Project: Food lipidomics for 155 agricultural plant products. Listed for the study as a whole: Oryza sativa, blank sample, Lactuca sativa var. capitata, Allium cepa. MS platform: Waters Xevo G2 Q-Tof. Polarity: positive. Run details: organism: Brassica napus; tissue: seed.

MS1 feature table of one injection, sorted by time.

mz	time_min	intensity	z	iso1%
279.1575	12.11	1.2e3	-	-
1015.9453	12.11	5.8e2	-	-
450.3449	12.11	5.8e2	-	-
111.0869	12.11	5.5e2	-	-
796.7411	12.11	5.1e2	-	-
428.3703	12.11	5.0e2	-	-
237.1819	12.11	3.4e2	-	-
1072.9949	12.11	1.1e3	-	-
107.0721	12.11	3.4e2	-	-
228.1964	12.12	2.0e3	-	-
1045.9744	12.12	7.1e2	-	-
1096.0029	12.12	6.3e2	-	-
444.4118	12.12	5.9e2	-	-
1073.9812	12.12	4.8e2	-	-
822.7563	12.12	4.2e2	-	-
1005.9655	12.12	3.5e2	-	-
850.7682	12.12	4.9e2	-	-
823.7497	12.12	3.9e2	-	-
810.7529	12.12	3.3e2	-	-
478.3628	12.13	8.4e2	-	-
1012.9207	12.13	8.1e2	-	-
1035.9287	12.13	6.8e2	1	69
1111.0295	12.13	5.5e2	-	-
199.1650	12.13	5.4e2	-	-
199.1798	12.13	4.6e2	-	-
384.3489	12.13	3.4e2	-	-
449.3399	12.13	1.0e3	-	-
193.1448	12.13	8.8e2	-	-
1010.9122	12.13	7.4e2	-	-
261.1467	12.13	6.1e2	-	-
338.3501	12.13	4.4e2	-	-
187.1275	12.13	4.9e2	-	-
1004.9607	12.13	4.3e2	-	-
327.0783	12.13	4.0e2	-	-
164.9606	12.13	3.8e2	-	-
393.2866	12.13	3.5e2	-	-
1072.0001	12.14	1.3e3	-	-
207.1588	12.14	7.4e2	-	-
413.2545	12.14	6.9e2	-	-
139.0445	12.14	5.7e2	-	-
1014.9397	12.14	7.7e2	-	-
1035.9062	12.14	6.4e2	-	-
428.3787	12.14	6.1e2	-	-
824.7738	12.14	3.2e2	-	-
171.1297	12.15	6.5e2	-	-
519.2918	12.15	5.3e2	-	-
1013.9438	12.15	5.0e2	-	-
1035.9646	12.15	3.3e2	-	-
267.1476	12.15	6.5e2	-	-
156.1133	12.15	5.0e2	-	-
797.7187	12.16	5.7e2	-	-
850.7768	12.16	4.2e2	-	-
111.0951	12.16	4.0e2	-	-
865.7906	12.16	3.4e2	-	-
129.1025	12.16	1.7e3	-	-
1056.9760	12.16	1.2e3	-	-
1084.0193	12.16	5.6e2	-	-
293.1960	12.16	5.2e2	-	-
123.9318	12.16	4.8e2	-	-
237.1703	12.16	4.7e2	-	-
1036.9181	12.16	3.3e2	-	-
401.2032	12.16	3.2e2	-	-
234.0571	12.16	3.2e2	-	-
103.1163	12.16	6.4e2	-	-
1110.0091	12.16	6.4e2	-	-
444.3964	12.16	6.3e2	-	-
441.2908	12.16	4.0e2	-	-
171.1463	12.17	1.1e3	-	-
199.1758	12.17	7.2e2	-	-
1095.9892	12.17	6.8e2	-	-
327.0049	12.17	3.6e2	-	-
190.9575	12.17	2.0e3	-	-
1044.9575	12.17	5.7e2	-	-
421.3280	12.17	5.6e2	-	-
107.0684	12.17	5.3e2	-	-
413.2778	12.17	5.0e2	-	-
384.3497	12.17	4.7e2	-	-
329.0082	12.17	3.8e2	-	-
823.7665	12.17	3.6e2	-	-
810.7432	12.18	6.3e2	-	-
114.0917	12.18	6.2e2	-	-
445.4063	12.18	6.0e2	-	-
782.7184	12.18	3.3e2	-	-
144.9806	12.18	3.2e2	-	-
309.2270	12.19	9.0e2	-	-
444.4060	12.19	8.1e2	-	-
449.3311	12.19	7.7e2	-	-
393.2896	12.19	5.9e2	-	-
808.7451	12.19	3.5e2	-	-
874.7669	12.19	5.2e2	-	-
1071.9851	12.20	1.8e3	-	-
371.3126	12.20	1.3e3	-	-
1014.9265	12.20	9.6e2	-	-
405.2680	12.20	5.4e2	-	-
123.9341	12.20	5.2e2	-	-
275.1694	12.20	3.5e2	-	-
902.8106	12.20	3.5e2	-	-
117.0945	12.20	3.4e2	-	-
400.3487	12.21	7.9e2	-	-
485.4271	12.21	6.4e2	-	-
1010.8991	12.21	4.3e2	1	50
1013.9056	12.21	9.0e2	-	-
477.3709	12.21	8.2e2	1	38
1083.0109	12.21	6.8e2	-	-
117.0915	12.21	5.4e2	-	-
226.1893	12.21	3.5e2	-	-
157.1349	12.21	3.2e2	-	-
193.1507	12.21	6.7e2	-	-
416.3699	12.21	3.6e2	-	-
824.7559	12.22	7.7e2	-	-
226.1774	12.22	4.2e2	-	-
1012.9477	12.22	4.0e2	-	-
900.7821	12.22	3.7e2	-	-
822.7498	12.22	6.9e2	1	36
433.3288	12.22	5.6e2	-	-
1070.0008	12.23	1.5e3	-	-
144.9841	12.23	5.3e2	-	-
421.3196	12.23	5.1e2	-	-
1083.9913	12.23	1.3e3	-	-
418.2387	12.23	6.7e2	-	-
166.9574	12.24	6.7e2	-	-
275.1577	12.24	6.3e2	-	-
418.2483	12.24	5.9e2	-	-
450.3584	12.24	5.6e2	-	-
416.3745	12.24	5.3e2	-	-
157.1314	12.24	3.5e2	-	-
1098.0289	12.24	3.4e2	-	-
185.1170	12.24	3.1e2	-	-
519.2935	12.24	4.9e2	-	-
328.2569	12.24	3.9e2	-	-
433.3365	12.24	3.6e2	-	-
405.2691	12.24	3.6e2	-	-
436.3426	12.24	3.1e2	-	-
151.0989	12.25	9.5e2	-	-
822.7376	12.25	8.4e2	-	-
477.3656	12.25	7.7e2	-	-
1015.9540	12.25	3.9e2	-	-
427.3826	12.25	1.6e3	-	-
1059.0028	12.25	1.2e3	-	-
794.7199	12.25	4.6e2	-	-
1068.9789	12.25	1.3e3	-	-
485.4332	12.25	5.4e2	-	-
517.2936	12.25	5.3e2	-	-
127.1113	12.25	5.1e2	-	-
122.1257	12.25	4.1e2	-	-
1074.0159	12.26	6.0e2	-	-
230.2495	12.26	4.3e2	-	-
1013.9254	12.26	4.2e2	-	-
517.3094	12.26	3.6e2	-	-
1084.9920	12.26	4.3e2	-	-
119.0910	12.26	4.0e2	-	-
797.7429	12.26	3.7e2	-	-
782.7244	12.26	3.3e2	-	-
139.0516	12.27	6.8e2	-	-
201.1102	12.27	4.0e2	-	-
441.2929	12.27	3.9e2	-	-
400.3431	12.28	5.6e2	-	-
384.3462	12.28	3.8e2	-	-
1098.0293	12.28	3.5e2	-	-
311.1626	12.28	3.5e2	-	-
820.7444	12.28	3.4e2	-	-
139.0456	12.28	3.1e2	-	-
795.7354	12.29	5.3e2	-	-
111.0922	12.29	5.0e2	-	-
123.9312	12.29	3.3e2	-	-
327.0133	12.29	3.2e2	-	-
149.0245	12.29	2.0e3	-	-
1057.9947	12.29	1.8e3	-	-
413.2729	12.29	5.2e2	-	-
199.1683	12.29	4.8e2	-	-
1187.0482	12.29	4.0e2	-	-
130.1577	12.29	3.9e2	-	-
850.7942	12.29	3.8e2	-	-
1031.9750	12.29	3.2e2	-	-
823.7387	12.30	4.4e2	-	-
166.9604	12.30	4.3e2	-	-
226.1781	12.31	8.1e2	-	-
419.2479	12.31	5.3e2	-	-
187.1276	12.31	4.2e2	-	-
164.9589	12.31	3.2e2	-	-
444.4082	12.32	5.8e2	-	-
1091.9178	12.32	3.8e2	-	-
393.2846	12.33	5.3e2	-	-
1085.0241	12.33	4.8e2	-	-
315.2595	12.33	3.5e2	-	-
1113.0250	12.34	1.7e3	1	56
421.3216	12.34	4.5e2	-	-
1187.0895	12.34	3.4e2	-	-
267.1507	12.35	4.1e2	-	-
780.7150	12.35	3.6e2	-	-
449.3179	12.36	6.6e2	-	-
1014.9438	12.36	5.1e2	-	-
517.2996	12.36	4.3e2	-	-
171.1492	12.38	1.7e3	-	-
427.3804	12.38	1.7e3	-	-
400.3473	12.38	9.1e2	-	-
848.7411	12.38	6.8e2	-	-
309.2287	12.38	6.4e2	-	-
103.1165	12.38	6.1e2	-	-
1093.9283	12.38	4.2e2	-	-
1016.9499	12.38	3.1e2	-	-
1061.0131	12.39	5.9e2	-	-
1088.9934	12.39	4.0e2	-	-
1015.9275	12.40	6.9e2	-	-
198.1601	12.40	5.0e2	-	-
518.2854	12.40	3.6e2	-	-
416.3790	12.40	3.6e2	-	-
519.3009	12.40	3.6e2	-	-
1033.9866	12.42	6.3e2	-	-
182.1884	12.42	4.4e2	-	-
420.3230	12.43	1.5e3	-	-
1049.0020	12.43	1.1e3	-	-
898.7674	12.43	4.6e2	-	-
226.1853	12.43	4.6e2	-	-
1176.0949	12.43	3.5e2	-	-
384.3486	12.43	3.3e2	-	-
1060.0051	12.45	1.5e3	-	-
1058.9879	12.45	1.0e3	-	-
114.0900	12.45	5.8e2	-	-
237.1655	12.45	5.1e2	-	-
794.7286	12.45	4.1e2	-	-
1116.0125	12.45	3.9e2	-	-
421.3318	12.45	3.4e2	-	-
327.0777	12.45	3.4e2	-	-
139.0411	12.45	3.2e2	-	-
1058.9993	12.47	1.1e3	-	-
338.3488	12.47	3.2e2	-	-
199.1711	12.48	8.6e2	-	-
1076.9388	12.48	6.0e2	-	-
1161.0599	12.48	1.0e3	1	60
1020.9663	12.48	8.9e2	-	-
293.1971	12.48	5.6e2	-	-
796.7435	12.49	4.7e2	-	-
328.2749	12.49	4.4e2	-	-
371.3166	12.50	1.1e3	1	28
1065.8985	12.50	1.0e3	-	-
166.9593	12.50	6.1e2	-	-
187.1274	12.50	5.6e2	-	-
1045.8189	12.50	4.8e2	-	-
1101.0077	12.50	4.6e2	-	-
1117.0192	12.50	3.2e2	-	-
1065.9188	12.51	1.6e3	1	59
1059.9818	12.51	9.0e2	-	-
1101.9770	12.51	5.0e2	-	-
1034.9699	12.52	7.7e2	-	-
418.2499	12.52	6.5e2	-	-
428.3792	12.52	4.9e2	-	-
123.9278	12.52	3.5e2	-	-
275.2589	12.52	3.2e2	-	-
207.1609	12.53	4.2e2	-	-
107.0717	12.53	4.1e2	-	-
346.2686	12.53	3.7e2	-	-
1102.0175	12.53	3.2e2	-	-
205.0891	12.53	3.2e2	-	-
251.1860	12.54	2.0e3	-	-
399.3446	12.54	1.6e3	-	-
449.3397	12.54	6.8e2	-	-
237.1758	12.54	5.0e2	-	-
851.7763	12.54	4.7e2	-	-
1129.0509	12.54	4.1e2	-	-
193.1504	12.55	4.2e2	-	-
441.2987	12.55	3.2e2	-	-
420.3165	12.56	1.8e3	-	-
1059.0281	12.56	1.1e3	-	-
195.1214	12.56	6.4e2	-	-
102.0917	12.56	5.1e2	-	-
190.9582	12.57	1.8e3	-	-
850.7767	12.57	4.0e2	-	-
130.0510	12.57	3.4e2	-	-
329.0062	12.57	3.2e2	-	-
796.7243	12.58	7.0e2	-	-
280.1567	12.58	4.0e2	-	-
810.7431	12.58	3.2e2	-	-
1019.9564	12.58	7.4e2	-	-
477.3628	12.58	5.6e2	-	-
824.7559	12.58	4.7e2	-	-
519.2898	12.58	4.7e2	-	-
485.4251	12.58	4.2e2	-	-
428.3852	12.60	4.0e2	-	-
193.1435	12.61	9.1e2	-	-
195.1252	12.61	7.2e2	-	-
478.3711	12.61	3.5e2	-	-
338.3379	12.62	7.4e2	-	-
517.2883	12.62	5.6e2	-	-
824.7777	12.62	3.8e2	-	-
405.2953	12.62	3.7e2	-	-
1098.0079	12.63	7.7e2	-	-
796.7362	12.63	5.7e2	-	-
127.1178	12.63	4.5e2	-	-
267.1432	12.63	4.3e2	-	-
808.7383	12.63	3.4e2	-	-
449.3336	12.63	7.8e2	-	-
444.4152	12.63	7.4e2	-	-
413.2649	12.63	7.0e2	-	-
822.7394	12.63	4.7e2	1	57
418.2501	12.63	4.4e2	-	-
794.7073	12.63	3.1e2	-	-
1050.9318	12.64	8.9e2	-	-
139.0434	12.64	5.6e2	-	-
207.1506	12.64	3.3e2	-	-
127.1119	12.64	3.1e2	-	-
418.2404	12.64	5.4e2	-	-
450.3325	12.64	4.8e2	-	-
1047.9940	12.64	4.5e2	-	-
1012.9173	12.64	4.3e2	1	60
401.2277	12.64	3.5e2	-	-
172.0979	12.64	3.5e2	-	-
405.2591	12.64	3.1e2	-	-
519.2980	12.65	5.2e2	-	-
117.0950	12.65	3.3e2	-	-
1073.0057	12.65	9.8e2	-	-
185.1141	12.65	4.7e2	-	-
166.9599	12.65	4.3e2	-	-
1113.0326	12.66	3.5e2	-	-
111.0914	12.66	5.6e2	-	-
1097.0091	12.66	9.6e2	1	55
293.1772	12.66	4.0e2	-	-
768.6837	12.66	4.0e2	-	-
401.2108	12.66	3.2e2	-	-
338.3426	12.67	4.7e2	-	-
114.0947	12.67	4.0e2	-	-
187.1274	12.67	3.6e2	-	-
327.0742	12.67	3.5e2	-	-
103.1130	12.67	1.3e3	-	-
198.1588	12.67	4.6e2	-	-
164.9617	12.68	6.4e2	-	-
1050.9618	12.68	3.9e2	-	-
427.3803	12.68	1.5e3	-	-
1085.0089	12.68	6.8e2	-	-
428.3735	12.68	4.0e2	-	-
129.1031	12.69	1.7e3	-	-
207.1657	12.69	5.0e2	-	-
1014.9311	12.69	4.2e2	-	-
139.0478	12.69	4.2e2	-	-
898.7729	12.69	4.1e2	-	-
156.1411	12.69	3.9e2	-	-
418.2445	12.69	5.1e2	-	-
117.0915	12.69	4.6e2	-	-
1072.0015	12.69	1.6e3	-	-
237.1791	12.69	6.6e2	-	-
207.1534	12.69	6.3e2	-	-
293.1962	12.69	4.9e2	-	-
199.1725	12.69	3.9e2	-	-
156.1180	12.69	3.4e2	-	-
477.3673	12.70	5.2e2	-	-
139.0439	12.70	3.6e2	-	-
156.1060	12.71	9.7e2	-	-
413.2633	12.71	8.1e2	-	-
449.3326	12.71	6.7e2	-	-
152.0759	12.71	5.4e2	-	-
393.2900	12.71	4.9e2	-	-
1012.9088	12.71	4.5e2	-	-
441.2978	12.71	4.1e2	-	-
1046.9917	12.71	3.9e2	-	-
158.1555	12.71	3.8e2	-	-
279.1592	12.72	1.4e3	-	-
399.3377	12.72	1.2e3	-	-
401.2020	12.72	5.6e2	-	-
433.3320	12.72	4.4e2	-	-
226.1821	12.72	4.3e2	-	-
338.3344	12.72	4.2e2	-	-
405.2622	12.72	3.3e2	-	-
252.1868	12.72	3.2e2	-	-
293.1963	12.72	5.4e2	-	-
209.0815	12.72	4.5e2	-	-
371.3030	12.72	4.5e2	-	-
428.3801	12.72	4.1e2	-	-
130.1586	12.72	3.1e2	-	-
171.1498	12.72	1.5e3	-	-
156.1144	12.72	5.2e2	-	-
450.3525	12.72	3.9e2	-	-
444.4054	12.72	3.8e2	-	-
416.3753	12.73	6.8e2	-	-
237.1689	12.73	6.7e2	-	-
199.1698	12.73	4.6e2	-	-
1072.9832	12.73	3.2e2	-	-
328.2645	12.73	4.2e2	-	-
371.3216	12.74	6.7e2	-	-
230.2461	12.74	6.7e2	-	-
1071.0105	12.74	1.0e3	-	-
183.1023	12.74	5.5e2	-	-
163.1312	12.74	5.0e2	-	-
125.9298	12.74	4.3e2	-	-
392.2969	12.75	1.0e3	-	-
309.2274	12.75	7.9e2	-	-
185.1149	12.75	4.5e2	-	-
414.2741	12.75	3.7e2	-	-
237.1849	12.75	3.6e2	-	-
293.1706	12.75	3.5e2	-	-
418.2397	12.76	4.4e2	-	-
1072.0311	12.76	3.9e2	-	-
144.9847	12.76	6.5e2	-	-
102.0911	12.76	5.6e2	-	-
420.3228	12.77	8.8e2	-	-
1012.9281	12.77	8.2e2	-	-
1014.9427	12.77	7.5e2	-	-
327.0768	12.77	5.4e2	-	-
115.0858	12.77	3.1e2	-	-
293.1925	12.77	4.9e2	-	-
279.1576	12.77	1.2e3	-	-
